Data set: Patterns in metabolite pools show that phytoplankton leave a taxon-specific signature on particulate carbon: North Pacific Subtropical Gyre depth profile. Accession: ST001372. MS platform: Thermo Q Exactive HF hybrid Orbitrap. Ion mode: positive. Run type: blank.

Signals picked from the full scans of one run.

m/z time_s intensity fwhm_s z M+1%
378.358 659 5.3e4 4 - -
788.538 659 5.1e4 4 1 46
350.327 659 1.7e5 4 1 23
355.282 659 7.6e4 4 1 26
156.991 660 1.1e5 5 - -
188.564 660 7.9e4 8 - -
519.220 660 7.7e4 5 - -
554.257 661 5.2e4 5 - -
311.283 661 2.2e5 3 1 9
195.123 661 1.6e5 14 - -
310.276 661 1.5e5 3 - -
297.243 661 1.2e5 1 - -
329.293 661 9.5e4 3 - -
306.248 661 5.9e4 1 - -
328.287 661 5.4e4 3 - -
309.270 661 5.4e4 3 - -
427.285 662 7.4e4 3 1 31
199.988 663 4.3e5 10 - -
348.259 664 3.7e5 5 1 24
330.248 664 9.5e4 5 1 26
95.050 665 8.2e4 8 - -
332.264 667 3.1e5 3 1 21
156.991 667 1.2e5 11 - -
350.274 667 1.1e5 3 1 20
311.283 668 2.1e5 2 1 14
310.276 668 1.6e5 3 - -
329.293 668 1.4e5 2 - -
328.287 668 8.0e4 3 - -
309.270 668 5.7e4 3 - -
143.061 668 2.6e5 341 - -
188.564 668 6.6e4 3 - -
197.020 670 1.2e5 411 - -
188.564 670 6.7e4 3 - -
195.123 671 2.1e5 3 - -
141.047 671 8.0e4 1 - -
188.564 673 7.3e4 45 - -
95.050 674 5.9e4 4 - -
199.988 674 4.2e5 7 1 6
332.264 675 4.1e5 4 1 23
299.258 675 3.8e5 5 1 19
350.274 675 2.1e5 4 1 26
195.123 675 1.3e5 4 - -
496.421 677 1.0e5 4 1 30
195.123 678 3.1e5 6 - -
452.395 678 2.3e5 4 1 27
136.062 678 1.7e5 1 - -
127.039 678 1.1e5 1 - -
141.047 678 1.0e5 1 - -
435.369 678 6.3e4 4 - -
457.350 679 6.9e4 4 1 23
95.050 680 6.2e4 7 - -
94.546 680 5.7e4 9 - -
413.324 680 5.2e4 4 - -
408.369 680 2.7e5 4 1 24
199.988 681 3.9e5 4 - -
364.342 682 8.4e4 3 1 18
299.258 682 2.6e5 1 1 15
391.342 682 1.4e5 4 1 23
156.991 682 1.1e5 10 - -
350.274 682 6.8e4 2 - -
94.547 682 6.7e4 9 - -
199.988 684 3.9e5 1 - -
156.991 684 1.0e5 2 - -
196.550 684 4.9e4 76 - -
95.050 685 6.8e4 5 - -
185.115 685 1.3e5 78 - -
215.090 686 6.5e4 235 - -
387.253 686 5.0e5 5 1 25
332.263 686 1.2e5 1 - -
195.123 686 1.4e5 4 - -
95.050 688 6.4e4 2 - -
554.427 689 5.0e4 10 - -
156.991 689 1.2e5 30 - -
199.988 691 4.0e5 9 - -
169.141 692 5.3e4 19 - -
195.123 692 1.7e5 7 - -
387.253 692 8.3e4 1 1 21
141.047 692 6.3e4 1 - -
94.546 693 7.1e4 8 - -
94.546 695 7.2e4 14 - -
306.248 695 4.9e4 3 - -
466.374 696 7.1e4 10 1 23
389.269 697 5.2e4 4 1 29
195.123 698 1.3e5 4 - -
95.044 699 8.7e4 242 - -
422.348 699 5.2e4 11 1 28
362.183 700 5.0e5 3 1 22
346.210 700 2.2e5 3 1 23
214.635 700 7.8e4 3 2 19
361.175 700 5.0e4 3 - -
138.995 700 1.0e5 281 - -
317.314 702 8.0e4 2 1 19
307.257 702 6.1e5 1 - -
290.253 702 3.3e5 1 1 22
256.264 702 2.4e5 3 1 15
195.123 702 1.4e5 4 1 13
299.258 702 1.0e5 1 - -
219.138 702 7.6e4 1 - -
91.055 702 7.1e4 1 - -
272.242 702 6.2e4 3 - -
